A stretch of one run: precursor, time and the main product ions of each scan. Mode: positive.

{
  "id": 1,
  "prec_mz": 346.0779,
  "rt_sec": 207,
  "ions": [[83.0483,105],[135.0298,264],[152.0550,1000],[153.0390,474],[153.0612,342],[154.0376,135],[158.0953,102],[214.0148,140],[282.9023,137],[322.0762,89]]
}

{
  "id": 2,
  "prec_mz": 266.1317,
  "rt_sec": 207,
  "ions": [[84.0446,1000],[92.0493,549],[120.0443,306],[130.0499,434],[136.0688,92],[137.0716,963],[158.0617,150],[175.0851,558],[203.0810,604],[248.1066,142]]
}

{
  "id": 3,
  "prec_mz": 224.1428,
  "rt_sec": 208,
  "ions": [[91.0536,557],[93.0723,569],[94.0722,166],[102.0466,261],[119.0491,214],[121.0653,716],[162.0930,142],[165.0541,1000],[165.1693,376],[166.0589,162]]
}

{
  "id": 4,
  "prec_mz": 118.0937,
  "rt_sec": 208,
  "ions": [[73.0235,303],[86.1231,1000]]
}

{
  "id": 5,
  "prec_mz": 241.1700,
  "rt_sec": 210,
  "ions": [[88.0832,517],[102.9539,569],[141.9607,517],[156.0750,552],[159.9681,1000],[177.8944,448],[185.0978,448],[195.1206,448],[196.0969,517],[208.9619,466]]
}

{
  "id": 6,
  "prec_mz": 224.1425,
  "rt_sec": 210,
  "ions": [[89.0412,126],[91.0535,357],[93.0685,646],[116.9671,141],[119.0491,134],[120.0555,191],[121.0635,841],[165.0567,1000],[166.0560,195],[176.0006,137]]
}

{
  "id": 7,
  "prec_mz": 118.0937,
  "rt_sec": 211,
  "ions": [[77.9398,540],[102.0565,1000],[106.9544,676],[108.9138,540],[110.9651,270]]
}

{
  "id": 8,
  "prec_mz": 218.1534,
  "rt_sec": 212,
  "ions": [[85.0310,256],[90.9472,215],[117.9460,228],[132.9933,630],[133.9992,137],[135.9591,132],[136.0609,137],[153.9516,256],[156.1036,137],[176.9848,1000]]
}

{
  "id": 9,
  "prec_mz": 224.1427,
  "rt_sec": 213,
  "ions": [[91.0531,800],[91.0606,369],[93.0690,577],[103.0551,362],[119.0544,204],[120.0575,192],[121.0647,273],[165.0526,1000],[165.0716,323],[166.0592,315]]
}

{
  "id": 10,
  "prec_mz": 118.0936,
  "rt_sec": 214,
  "ions": [[73.0785,333],[113.9651,1000]]
}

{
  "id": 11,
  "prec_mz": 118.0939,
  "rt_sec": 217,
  "ions": [[92.0505,1000]]
}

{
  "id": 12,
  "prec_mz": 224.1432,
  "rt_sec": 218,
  "ions": [[79.0542,233],[91.0535,345],[91.0592,173],[93.0673,364],[93.0756,230],[94.0722,164],[120.0505,115],[121.0638,433],[165.0547,1000],[165.0717,179]]
}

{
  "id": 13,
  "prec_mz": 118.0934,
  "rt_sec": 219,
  "ions": [[101.9483,330],[110.1474,93],[118.0961,1000]]
}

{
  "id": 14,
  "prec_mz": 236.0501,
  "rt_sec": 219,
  "ions": [[125.0017,1000],[125.0131,274],[152.9998,363],[153.9745,219],[175.0150,233],[175.0894,384],[175.1203,233],[176.9824,726],[193.0220,404],[209.9478,260]]
}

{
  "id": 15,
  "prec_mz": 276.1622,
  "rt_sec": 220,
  "ions": [[135.9432,105],[148.9880,170],[149.0219,218],[158.9710,162],[176.9854,1000],[178.9977,84],[194.9977,187],[202.9993,243],[203.0211,108],[236.0292,95]]
}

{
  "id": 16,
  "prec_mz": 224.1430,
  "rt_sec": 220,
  "ions": [[91.0529,306],[93.0691,850],[105.0364,367],[119.0467,334],[121.0630,850],[122.0365,300],[135.0445,450],[149.0267,278],[161.9605,206],[165.0568,1000]]
}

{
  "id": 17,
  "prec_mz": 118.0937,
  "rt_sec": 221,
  "ions": [[98.9839,1000],[100.0100,167],[115.9791,472],[116.0863,556]]
}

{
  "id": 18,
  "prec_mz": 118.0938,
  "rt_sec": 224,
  "ions": [[88.9329,917],[96.0843,500],[112.0498,1000],[118.0973,833]]
}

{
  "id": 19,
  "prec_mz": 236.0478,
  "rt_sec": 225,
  "ions": [[88.0401,132],[90.9610,125],[100.9768,121],[106.9940,200],[117.9583,181],[125.0005,521],[134.9809,121],[153.9545,430],[176.9837,1000],[191.0049,125]]
}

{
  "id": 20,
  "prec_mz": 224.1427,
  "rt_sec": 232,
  "ions": [[91.0545,593],[93.0681,460],[94.0800,216],[95.0550,130],[103.0572,157],[119.0474,108],[121.0646,722],[165.0530,1000],[166.0578,191],[171.0306,123]]
}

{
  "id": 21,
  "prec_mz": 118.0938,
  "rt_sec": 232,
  "ions": [[71.6499,866],[75.3613,600],[83.9408,1000],[96.2885,467]]
}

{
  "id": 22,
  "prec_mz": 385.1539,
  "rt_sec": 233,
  "ions": [[88.0220,444],[92.0241,70],[134.0261,552],[136.0612,1000],[136.0782,161],[137.0483,68],[193.9250,68],[250.0712,137],[250.0830,154],[263.9936,66]]
}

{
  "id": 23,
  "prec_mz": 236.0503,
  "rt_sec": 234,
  "ions": [[93.0549,219],[125.0096,308],[135.9448,240],[148.9922,390],[162.9615,240],[164.9844,240],[167.9680,438],[175.0192,315],[176.9886,1000],[193.0288,322]]
}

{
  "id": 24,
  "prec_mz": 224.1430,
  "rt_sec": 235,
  "ions": [[91.0545,382],[91.0636,203],[93.0698,902],[120.0584,111],[121.0619,467],[140.0484,124],[149.0211,121],[163.0366,167],[165.0540,1000],[183.0792,147]]
}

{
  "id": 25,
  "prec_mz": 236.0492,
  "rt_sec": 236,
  "ions": [[118.0856,211],[124.9977,354],[147.0208,245],[148.9931,340],[154.0004,354],[165.0336,224],[175.9775,326],[176.9863,1000],[193.0305,469],[195.0137,224]]
}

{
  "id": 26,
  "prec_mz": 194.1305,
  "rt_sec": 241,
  "ions": [[93.0298,183],[107.0415,201],[107.0502,372],[125.0610,171],[131.0597,207],[133.0916,201],[135.0469,1000],[136.0501,171],[138.0840,287],[175.0413,201]]
}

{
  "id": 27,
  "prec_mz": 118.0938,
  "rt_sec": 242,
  "ions": [[91.0530,329],[93.9579,271],[105.0395,1000]]
}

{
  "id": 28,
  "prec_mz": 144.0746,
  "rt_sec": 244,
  "ions": [[98.0313,51],[98.0621,1000],[99.0615,252],[100.0361,167],[113.9749,141],[117.0648,116],[122.0069,111],[122.0746,86],[130.0941,96],[136.9551,146]]
}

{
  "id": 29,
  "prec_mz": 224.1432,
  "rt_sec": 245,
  "ions": [[77.0395,166],[91.0526,510],[91.0581,466],[93.0704,1000],[94.0718,262],[95.0479,162],[119.0474,207],[121.0650,438],[165.0540,521],[166.0603,193]]
}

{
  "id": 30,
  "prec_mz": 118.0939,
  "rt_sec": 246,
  "ions": [[98.0661,492],[99.0357,393],[118.0956,1000]]
}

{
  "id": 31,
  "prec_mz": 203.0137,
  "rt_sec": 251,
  "ions": [[90.9478,262],[98.0608,441],[115.9791,168],[118.9639,190],[136.9556,413],[144.0647,1000],[148.9632,168],[163.0357,190],[176.1001,173],[179.0171,201]]
}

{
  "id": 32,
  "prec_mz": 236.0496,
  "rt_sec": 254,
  "ions": [[78.9961,246],[84.0853,278],[86.9890,262],[125.0028,1000],[132.9910,238],[135.9734,254],[153.9688,246],[176.9853,635],[188.0922,246],[193.0285,444]]
}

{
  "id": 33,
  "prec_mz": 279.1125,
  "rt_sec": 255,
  "ions": [[118.9445,195],[149.0247,653],[153.9564,460],[158.9735,197],[176.9853,1000],[179.0016,302],[196.0028,257],[203.0008,197],[219.0584,310],[279.1100,197]]
}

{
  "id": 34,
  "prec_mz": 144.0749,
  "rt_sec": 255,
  "ions": [[84.8958,23],[90.9508,63],[98.0207,26],[98.0598,1000],[98.0904,85],[102.9461,63],[102.9766,108],[107.9494,59],[131.9726,75],[136.9533,66]]
}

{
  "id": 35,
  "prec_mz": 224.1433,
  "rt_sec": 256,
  "ions": [[79.0537,203],[91.0544,684],[93.0702,702],[103.0539,111],[119.0486,172],[120.0574,67],[121.0648,766],[122.0656,99],[165.0541,1000],[209.1352,55]]
}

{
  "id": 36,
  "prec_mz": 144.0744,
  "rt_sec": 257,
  "ions": [[71.9587,57],[84.9607,148],[95.0442,29],[97.9585,38],[98.0584,1000],[98.0843,100],[98.1086,86],[99.0625,219],[100.0376,148],[136.9551,90]]
}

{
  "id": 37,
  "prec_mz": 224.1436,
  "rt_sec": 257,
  "ions": [[79.0547,100],[91.0547,639],[92.0593,106],[93.0691,804],[119.0500,89],[120.0566,121],[121.0636,476],[122.0703,122],[165.0552,1000],[166.0604,151]]
}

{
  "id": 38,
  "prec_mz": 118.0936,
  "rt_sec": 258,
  "ions": [[72.9372,1000],[88.9286,938],[90.9493,906],[91.0530,875],[92.0564,906]]
}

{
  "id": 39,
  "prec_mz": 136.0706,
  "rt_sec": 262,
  "ions": [[72.9411,62],[90.9479,88],[92.0241,111],[94.0394,256],[107.0494,83],[109.0556,142],[119.0354,1000],[120.0353,116],[120.0450,70],[121.0332,75]]
}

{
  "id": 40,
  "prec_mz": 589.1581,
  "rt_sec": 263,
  "ions": [[136.0603,379],[207.9928,321],[226.0071,373],[248.9927,409],[248.9967,394],[250.0030,1000],[261.9967,354],[340.0303,912],[341.0323,318],[453.0561,315]]
}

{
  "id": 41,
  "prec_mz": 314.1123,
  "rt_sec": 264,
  "ions": [[97.0282,197],[136.0621,1000],[137.0435,34],[137.0612,55],[137.0712,41],[143.0158,45],[164.0579,157],[178.0725,65],[278.0727,34],[296.0847,97]]
}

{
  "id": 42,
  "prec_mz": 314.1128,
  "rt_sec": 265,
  "ions": [[97.0282,296],[119.0345,51],[136.0615,1000],[137.0461,60],[137.0640,47],[143.0155,49],[164.0572,113],[178.0743,55],[248.0754,50],[296.0822,77]]
}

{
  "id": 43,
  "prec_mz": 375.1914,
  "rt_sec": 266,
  "ions": [[129.0699,203],[156.0827,488],[168.0978,232],[183.0919,1000],[184.0890,252],[184.1006,419],[185.1064,644],[230.1054,242],[246.1250,256],[331.1762,276]]
}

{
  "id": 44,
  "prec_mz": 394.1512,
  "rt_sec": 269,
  "ions": [[120.0428,752],[148.0691,496],[155.9718,496],[156.0424,641],[175.0406,1000],[203.0811,513],[204.0662,581],[248.0565,564],[249.0627,829],[376.1114,555]]
}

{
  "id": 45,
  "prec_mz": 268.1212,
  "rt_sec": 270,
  "ions": [[86.0613,37],[92.0226,39],[94.0641,39],[119.0356,33],[119.0514,31],[133.0787,39],[136.0618,1000],[137.0683,103],[163.0875,44],[205.0025,45]]
}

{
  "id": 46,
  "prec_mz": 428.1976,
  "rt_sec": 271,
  "ions": [[136.0607,771],[203.0827,373],[238.0690,229],[344.1204,326],[348.0629,194],[356.1234,222],[374.1302,188],[392.1460,1000],[393.1486,224],[410.1627,275]]
}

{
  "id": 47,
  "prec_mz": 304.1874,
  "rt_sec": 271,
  "ions": [[85.0453,82],[145.0838,84],[163.0748,82],[171.0928,312],[183.0023,79],[184.1010,136],[201.1021,1000],[202.1136,173],[260.1768,394],[261.1787,334]]
}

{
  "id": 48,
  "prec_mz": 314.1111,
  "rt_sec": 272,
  "ions": [[84.0502,244],[136.0615,687],[174.0745,267],[187.0680,466],[187.1023,649],[187.1055,1000],[187.1360,267],[216.0018,237],[254.9662,290],[293.9595,244]]
}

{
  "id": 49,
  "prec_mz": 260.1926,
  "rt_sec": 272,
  "ions": [[84.0441,647],[130.0907,686],[131.9770,353],[153.9577,468],[159.9683,1000],[176.9825,718],[179.0192,468],[201.1019,301],[205.0918,327],[241.1166,314]]
}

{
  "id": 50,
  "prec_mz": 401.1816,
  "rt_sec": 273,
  "ions": [[108.0432,410],[121.0781,418],[178.0659,353],[178.0854,418],[239.0743,336],[244.0756,558],[250.1162,672],[317.1031,353],[317.1162,1000],[365.1313,787]]
}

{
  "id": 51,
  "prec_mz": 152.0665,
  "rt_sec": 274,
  "ions": [[93.0092,148],[109.0496,251],[110.0344,835],[110.0510,120],[128.0545,165],[133.0475,107],[133.0581,120],[134.0506,227],[135.0295,1000],[135.1333,131]]
}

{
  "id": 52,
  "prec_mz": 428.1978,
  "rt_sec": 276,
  "ions": [[92.0484,260],[130.0505,270],[136.0616,1000],[152.0538,197],[247.0702,236],[249.0923,180],[344.1229,826],[392.1470,678],[410.1519,506],[410.1768,186]]
}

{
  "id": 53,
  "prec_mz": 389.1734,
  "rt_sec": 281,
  "ions": [[84.0796,610],[127.0512,593],[142.0807,848],[147.0827,796],[169.0728,1000],[173.0621,627],[185.0894,661],[247.1392,678],[260.1048,949],[322.1585,576]]
}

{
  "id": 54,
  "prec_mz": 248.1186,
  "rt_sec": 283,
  "ions": [[95.0472,170],[121.0749,309],[129.0639,1000],[148.9818,201],[158.0767,299],[162.0832,191],[162.9669,325],[187.0920,268],[202.0957,691],[211.1116,186]]
}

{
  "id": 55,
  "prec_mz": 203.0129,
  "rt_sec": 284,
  "ions": [[86.0610,583],[87.0467,234],[112.0740,174],[113.9634,383],[114.9822,140],[130.0818,145],[140.0695,1000],[158.9703,157],[159.9678,238],[184.1700,157]]
}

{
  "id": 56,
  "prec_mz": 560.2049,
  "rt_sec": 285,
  "ions": [[156.0108,829],[157.0149,143],[182.0280,474],[199.0744,159],[285.0479,144],[302.0778,346],[356.0862,139],[431.1219,1000],[542.1566,186],[560.2051,140]]
}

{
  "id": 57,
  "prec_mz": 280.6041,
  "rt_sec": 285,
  "ions": [[84.0443,665],[100.0218,140],[128.0163,358],[130.0500,393],[149.0240,152],[156.0107,1000],[157.0176,133],[164.0161,179],[182.0275,325],[279.0922,213]]
}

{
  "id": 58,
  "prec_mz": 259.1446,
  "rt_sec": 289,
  "ions": [[105.0552,233],[108.9585,162],[130.0507,267],[136.9551,190],[153.9561,300],[159.9730,219],[167.0851,162],[175.1142,167],[176.9853,1000],[177.9852,214]]
}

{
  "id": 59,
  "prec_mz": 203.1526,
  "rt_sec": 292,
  "ions": [[86.0601,101],[92.0461,42],[131.9813,39],[140.1072,1000],[141.1073,90],[150.0094,46],[156.0806,43],[159.9678,71],[186.1155,510],[186.1310,118]]
}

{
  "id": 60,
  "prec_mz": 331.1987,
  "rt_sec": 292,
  "ions": [[93.0712,26],[103.0547,137],[120.0807,1000],[121.0838,74],[149.0605,28],[166.0862,616],[166.1111,53],[167.0901,83],[185.1003,25],[186.1167,53]]
}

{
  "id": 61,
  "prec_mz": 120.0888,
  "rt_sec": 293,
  "ions": [[77.0397,25],[91.0548,240],[92.0506,19],[93.0698,79],[102.0470,41],[103.0545,1000],[103.0826,17],[104.0571,176],[118.0652,61],[118.0841,28]]
}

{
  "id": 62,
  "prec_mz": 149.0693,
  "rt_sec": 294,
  "ions": [[77.0410,76],[81.0290,146],[91.0536,180],[93.0694,155],[103.0546,1000],[103.0677,127],[104.0571,196],[120.0751,67],[121.0282,67],[121.0635,72]]
}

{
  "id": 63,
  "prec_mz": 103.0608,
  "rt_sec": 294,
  "ions": [[76.9429,322],[79.0478,322],[82.0233,709],[95.0487,1000]]
}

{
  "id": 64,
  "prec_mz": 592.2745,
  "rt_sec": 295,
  "ions": [[121.0762,277],[121.0855,56],[122.0770,41],[136.0612,30],[232.1091,207],[233.0908,88],[233.1125,74],[250.1194,1000],[250.1610,108],[251.1291,220]]
}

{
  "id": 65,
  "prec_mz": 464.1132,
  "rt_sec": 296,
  "ions": [[136.0621,76],[148.0607,58],[162.0756,207],[163.0807,72],[188.0565,52],[192.0515,149],[206.0712,35],[252.0739,1000],[252.1220,34],[253.0780,74]]
}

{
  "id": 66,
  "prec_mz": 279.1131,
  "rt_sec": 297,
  "ions": [[90.9479,194],[148.9888,228],[149.0224,832],[176.9831,1000],[177.0031,261],[177.0122,205],[197.0084,210],[202.9998,289],[205.0190,270],[219.0541,396]]
}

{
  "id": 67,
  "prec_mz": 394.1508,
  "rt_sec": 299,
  "ions": [[84.0441,455],[130.0497,731],[130.0642,427],[175.0371,752],[202.0515,617],[203.0854,452],[204.0665,500],[219.0718,662],[248.0542,707],[265.0811,1000]]
}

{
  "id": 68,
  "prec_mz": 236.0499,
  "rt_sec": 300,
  "ions": [[125.0016,1000],[128.0674,374],[135.9715,272],[149.0622,272],[157.0844,228],[176.9842,513],[177.0512,297],[192.0747,405],[192.0845,323],[193.0277,500]]
}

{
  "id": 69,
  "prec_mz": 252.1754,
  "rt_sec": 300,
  "ions": [[105.0687,667],[106.0690,254],[113.0257,308],[121.1008,343],[149.0939,264],[193.0847,1000],[194.0823,632],[194.1232,264],[195.1138,766],[195.1384,328]]
}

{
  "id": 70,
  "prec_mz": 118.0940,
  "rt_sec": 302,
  "ions": [[70.8990,314],[91.0574,657],[95.0144,1000],[103.0517,800],[103.0642,829],[106.9370,200],[111.9849,686],[114.9543,257]]
}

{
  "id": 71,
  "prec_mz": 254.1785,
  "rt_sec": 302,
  "ions": [[91.0573,115],[117.0581,77],[125.0682,102],[136.0679,83],[192.0659,104],[193.0856,458],[194.1288,98],[195.1126,1000],[195.1297,129],[252.1561,96]]
}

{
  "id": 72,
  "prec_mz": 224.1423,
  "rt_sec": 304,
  "ions": [[91.0508,325],[93.0690,181],[107.0483,107],[119.0474,130],[121.0647,315],[163.0385,181],[165.0543,1000],[167.0326,225],[180.0665,379],[209.0419,266]]
}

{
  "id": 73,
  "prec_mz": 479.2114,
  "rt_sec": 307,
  "ions": [[156.0416,289],[158.0586,138],[227.1168,138],[247.0753,198],[288.1289,174],[379.0776,245],[387.1783,138],[417.1794,1000],[418.1767,262],[433.1089,161]]
}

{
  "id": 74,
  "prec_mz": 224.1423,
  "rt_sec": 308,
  "ions": [[91.0548,554],[93.0699,227],[103.0526,94],[119.0483,165],[121.0667,456],[163.0391,192],[163.0543,124],[165.0555,1000],[166.0604,105],[178.0850,204]]
}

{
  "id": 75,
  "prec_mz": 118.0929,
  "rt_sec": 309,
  "ions": [[82.8893,161],[88.9314,339],[91.0515,322],[93.0682,482],[103.0564,1000],[104.0503,607],[104.8748,304],[105.8490,232],[108.9569,393],[115.8736,143]]
}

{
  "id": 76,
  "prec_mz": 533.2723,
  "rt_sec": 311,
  "ions": [[194.0882,277],[211.0849,700],[225.1009,258],[227.1042,225],[240.1116,253],[258.1241,225],[386.1760,391],[497.2126,290],[515.2199,1000],[516.2287,380]]
}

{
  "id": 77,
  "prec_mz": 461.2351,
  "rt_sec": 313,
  "ions": [[187.1236,327],[200.1275,143],[213.1390,1000],[214.1393,108],[244.1271,153],[252.0732,235],[273.1569,107],[317.1489,312],[417.2113,691],[418.2118,152]]
}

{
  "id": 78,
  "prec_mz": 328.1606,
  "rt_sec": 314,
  "ions": [[120.0790,173],[132.0843,122],[166.0879,304],[178.0865,149],[264.1242,413],[292.1142,578],[293.1243,211],[310.1293,1000],[310.1458,192],[311.1248,121]]
}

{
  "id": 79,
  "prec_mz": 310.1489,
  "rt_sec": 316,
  "ions": [[84.0425,189],[92.0584,177],[94.0680,224],[116.0507,329],[162.0538,1000],[162.0666,391],[163.0771,214],[166.0882,435],[192.1383,193],[264.1252,233]]
}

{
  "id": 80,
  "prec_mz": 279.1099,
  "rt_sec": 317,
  "ions": [[118.9410,155],[121.0286,151],[136.9568,164],[149.0224,1000],[153.9598,166],[176.9852,457],[178.9997,367],[197.0142,213],[219.0555,259],[238.0506,200]]
}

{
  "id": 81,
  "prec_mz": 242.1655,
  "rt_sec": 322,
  "ions": [[110.0223,129],[117.0565,168],[127.0505,1000],[128.0577,189],[132.9582,157],[157.0022,245],[159.9705,304],[186.1110,157],[197.1268,262],[240.0980,150]]
}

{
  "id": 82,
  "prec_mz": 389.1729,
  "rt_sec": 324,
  "ions": [[102.0664,372],[112.0497,244],[149.0249,1000],[213.1023,436],[229.0718,237],[250.1180,269],[260.1042,321],[314.0686,250],[371.1275,461],[371.1380,417]]
}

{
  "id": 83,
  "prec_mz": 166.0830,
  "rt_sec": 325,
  "ions": [[79.9952,41],[91.0545,164],[92.9058,205],[120.0817,1000],[120.1104,68],[125.8978,82],[137.0715,144],[158.9664,151]]
}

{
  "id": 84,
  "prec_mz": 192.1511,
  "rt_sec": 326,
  "ions": [[89.0379,136],[90.0440,156],[103.0516,129],[105.0693,979],[107.0501,291],[107.0686,112],[133.0645,1000],[134.0681,255],[135.0439,372],[138.0635,79]]
}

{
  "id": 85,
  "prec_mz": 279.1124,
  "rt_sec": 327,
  "ions": [[135.9425,210],[136.9532,297],[149.0240,958],[153.9563,647],[154.9659,276],[165.9924,186],[176.9834,1000],[194.9917,562],[197.0005,236],[219.0533,424]]
}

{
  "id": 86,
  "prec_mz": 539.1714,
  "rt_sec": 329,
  "ions": [[197.0956,819],[361.1451,617],[369.0946,883],[379.1580,628],[433.1095,1000],[451.1154,564],[475.1131,681],[475.1201,692],[493.1263,841],[521.1294,915]]
}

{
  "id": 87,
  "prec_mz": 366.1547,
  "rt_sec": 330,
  "ions": [[84.0447,635],[118.0656,384],[130.0492,1000],[174.0527,469],[191.0834,388],[202.0555,786],[202.0591,806],[220.0610,426],[221.0605,810],[348.1245,593]]
}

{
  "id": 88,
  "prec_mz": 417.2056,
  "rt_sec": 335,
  "ions": [[84.0445,829],[130.0670,978],[162.0715,1000],[193.0625,766],[259.9399,766],[293.9987,787],[343.1038,766],[399.1738,893],[399.1952,787],[406.2578,766]]
}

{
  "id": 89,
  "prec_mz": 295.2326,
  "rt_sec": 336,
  "ions": [[84.0826,1000],[121.0104,640],[156.0814,747],[157.0978,533],[169.0861,640],[235.1965,573],[253.2000,640],[270.1425,520],[278.1722,613],[278.1910,906]]
}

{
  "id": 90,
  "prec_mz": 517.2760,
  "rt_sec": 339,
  "ions": [[121.0758,334],[122.0780,27],[130.0490,25],[186.1011,25],[187.0848,62],[232.1084,235],[233.0902,64],[233.1129,27],[250.1183,1000],[251.1217,141]]
}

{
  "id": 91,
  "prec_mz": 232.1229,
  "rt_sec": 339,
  "ions": [[85.0287,1000],[86.0321,99],[91.0515,20],[144.1043,63],[157.1227,21],[158.0894,19],[159.0788,30],[172.0525,19],[173.0802,298],[232.1243,25]]
}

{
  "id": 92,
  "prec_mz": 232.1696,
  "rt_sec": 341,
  "ions": [[84.0799,23],[85.0283,1000],[86.0312,31],[144.1018,97],[145.1018,18],[173.0794,256],[173.0916,63],[174.0818,29],[188.0889,15],[193.0302,31]]
}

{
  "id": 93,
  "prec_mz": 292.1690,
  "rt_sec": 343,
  "ions": [[84.0440,510],[91.0515,280],[107.0494,252],[121.0710,287],[130.0504,343],[164.0752,392],[186.1014,392],[193.0296,1000],[196.9767,266],[228.1483,280]]
}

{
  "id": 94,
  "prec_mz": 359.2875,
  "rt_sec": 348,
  "ions": [[84.0794,924],[110.0317,262],[129.1009,1000],[161.0480,241],[183.1503,510],[205.0984,269],[212.0757,386],[228.1760,483],[241.0785,379],[340.1524,386]]
}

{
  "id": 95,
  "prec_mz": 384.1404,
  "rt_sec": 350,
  "ions": [[135.0663,28],[136.0620,105],[148.0629,40],[162.0769,276],[188.0558,160],[192.0517,141],[206.0666,36],[234.0619,30],[252.0728,1000],[253.0740,105]]
}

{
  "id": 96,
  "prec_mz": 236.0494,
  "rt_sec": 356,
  "ions": [[115.0495,941],[120.0902,559],[133.0916,750],[144.0704,735],[147.0226,485],[149.0584,485],[171.0889,765],[176.9889,529],[193.0340,1000],[199.1008,485]]
}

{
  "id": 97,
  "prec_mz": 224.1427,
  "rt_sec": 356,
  "ions": [[91.0548,473],[91.0662,169],[93.0696,583],[95.0506,167],[103.0545,183],[119.0481,237],[121.0641,357],[163.0751,223],[165.0534,1000],[166.0609,204]]
}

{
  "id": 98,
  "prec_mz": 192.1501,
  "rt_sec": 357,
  "ions": [[89.0388,196],[102.0657,73],[103.0517,115],[105.0688,628],[106.0781,73],[107.0543,211],[133.0653,1000],[134.0676,251],[135.0474,498],[174.0906,70]]
}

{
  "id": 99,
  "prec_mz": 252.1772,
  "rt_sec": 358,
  "ions": [[91.0528,249],[104.1041,168],[115.0548,229],[119.0817,235],[121.1029,191],[147.0756,293],[193.0861,1000],[193.1139,214],[194.0913,302],[211.9432,191]]
}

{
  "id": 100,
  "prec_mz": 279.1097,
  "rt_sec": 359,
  "ions": [[121.0279,188],[135.9449,153],[136.9534,181],[149.0228,1000],[153.9536,298],[176.9849,662],[179.0013,153],[202.9990,169],[219.0520,214],[219.0646,268]]
}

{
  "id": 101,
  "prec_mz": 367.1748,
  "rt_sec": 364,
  "ions": [[118.0634,444],[144.0785,528],[146.0602,667],[188.0713,632],[229.0936,660],[258.1151,691],[276.1227,493],[332.1181,951],[349.1378,1000],[350.1418,649]]
}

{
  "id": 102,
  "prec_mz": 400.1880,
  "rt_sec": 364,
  "ions": [[133.0340,149],[135.0528,276],[136.0671,133],[151.0789,177],[201.0899,139],[246.0828,187],[250.0979,137],[254.0891,135],[264.0983,1000],[271.1180,158]]
}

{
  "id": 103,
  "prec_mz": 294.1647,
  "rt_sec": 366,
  "ions": [[83.0586,313],[84.0474,1000],[120.0810,659],[165.0647,302],[166.0847,771],[231.1059,670],[232.1207,352],[255.1338,575],[276.1334,765],[277.1158,726]]
}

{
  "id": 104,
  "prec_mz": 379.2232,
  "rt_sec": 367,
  "ions": [[86.0631,476],[120.0810,1000],[126.0575,533],[130.0653,562],[136.0787,495],[191.0787,600],[193.0679,543],[233.1256,609],[294.1436,686],[362.1662,686]]
}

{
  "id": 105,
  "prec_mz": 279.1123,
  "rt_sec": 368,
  "ions": [[95.0598,179],[136.9499,218],[149.0236,1000],[153.9580,171],[173.0552,296],[176.9831,715],[179.0003,251],[194.9972,301],[201.0454,197],[279.1144,516]]
}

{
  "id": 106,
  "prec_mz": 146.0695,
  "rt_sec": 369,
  "ions": [[89.0378,267],[91.0527,751],[115.0520,204],[117.0576,656],[117.0700,171],[118.0643,1000],[118.0763,194],[119.0709,188],[143.0707,291],[144.0804,937]]
}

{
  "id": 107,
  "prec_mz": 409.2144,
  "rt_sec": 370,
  "ions": [[118.0654,59],[144.0791,105],[146.0595,400],[147.0638,47],[159.0913,83],[170.0596,52],[188.0703,1000],[189.0742,119],[205.0970,522],[206.1005,79]]
}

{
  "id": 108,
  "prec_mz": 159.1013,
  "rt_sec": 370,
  "ions": [[89.0375,515],[90.0419,208],[90.0438,341],[90.0468,231],[115.0552,636],[117.0611,746],[130.0619,1000],[132.0807,996],[140.0483,205],[144.0783,284]]
}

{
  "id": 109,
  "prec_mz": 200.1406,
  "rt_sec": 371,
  "ions": [[86.0605,298],[95.0591,248],[95.0860,240],[118.9789,248],[125.0044,281],[130.9789,446],[131.9725,306],[154.1226,248],[159.9695,1000],[173.0761,273]]
}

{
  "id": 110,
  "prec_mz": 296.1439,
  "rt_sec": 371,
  "ions": [[84.0445,512],[120.0441,483],[122.0595,769],[130.0497,384],[135.0555,580],[136.0612,606],[150.0547,950],[151.0621,789],[167.0814,1000],[233.0916,685]]
}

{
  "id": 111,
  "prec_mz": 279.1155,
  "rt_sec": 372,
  "ions": [[121.0300,517],[149.0200,1000],[153.9557,458],[176.9838,962],[177.1019,445],[179.0001,781],[194.9952,580],[219.0604,445],[232.1077,466],[233.0949,634]]
}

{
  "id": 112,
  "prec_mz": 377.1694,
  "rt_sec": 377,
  "ions": [[98.0571,532],[130.0496,564],[147.0758,589],[175.0790,516],[175.0833,782],[175.0862,476],[200.1341,726],[203.0813,516],[241.0883,532],[359.1370,1000]]
}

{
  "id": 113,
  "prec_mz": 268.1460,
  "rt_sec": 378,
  "ions": [[94.0669,706],[103.0389,1000],[103.0459,554],[121.0609,518],[121.0685,571],[121.0870,464],[122.0647,518],[150.9843,491],[195.1279,455],[207.1195,723]]
}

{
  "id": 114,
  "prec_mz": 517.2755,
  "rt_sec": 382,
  "ions": [[104.0493,81],[106.0644,57],[121.0756,324],[187.0884,49],[232.1085,272],[233.0902,59],[250.1183,1000],[250.1453,68],[251.1204,88],[268.1302,183]]
}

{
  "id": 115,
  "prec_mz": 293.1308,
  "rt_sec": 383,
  "ions": [[84.0421,297],[91.0537,314],[136.0761,739],[137.0823,199],[165.0533,506],[182.0805,1000],[183.0796,197],[233.0884,206],[247.1073,561],[247.1212,355]]
}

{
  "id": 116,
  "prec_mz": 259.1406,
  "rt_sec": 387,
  "ions": [[84.0418,336],[91.0541,216],[106.0643,339],[121.0750,1000],[122.0832,165],[130.0499,363],[176.9818,373],[178.9956,184],[187.0905,187],[233.0916,195]]
}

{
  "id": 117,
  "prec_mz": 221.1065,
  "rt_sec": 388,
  "ions": [[93.0578,96],[119.0499,132],[120.0546,111],[121.0768,97],[130.0678,200],[134.0590,123],[138.0309,103],[161.0711,240],[203.0806,1000],[204.0835,144]]
}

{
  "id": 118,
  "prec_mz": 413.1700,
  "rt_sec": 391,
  "ions": [[136.0609,439],[137.0603,30],[162.0403,468],[234.1125,30],[268.1024,32],[281.0980,1000],[281.1251,74],[282.0967,71],[282.1138,51],[377.1598,30]]
}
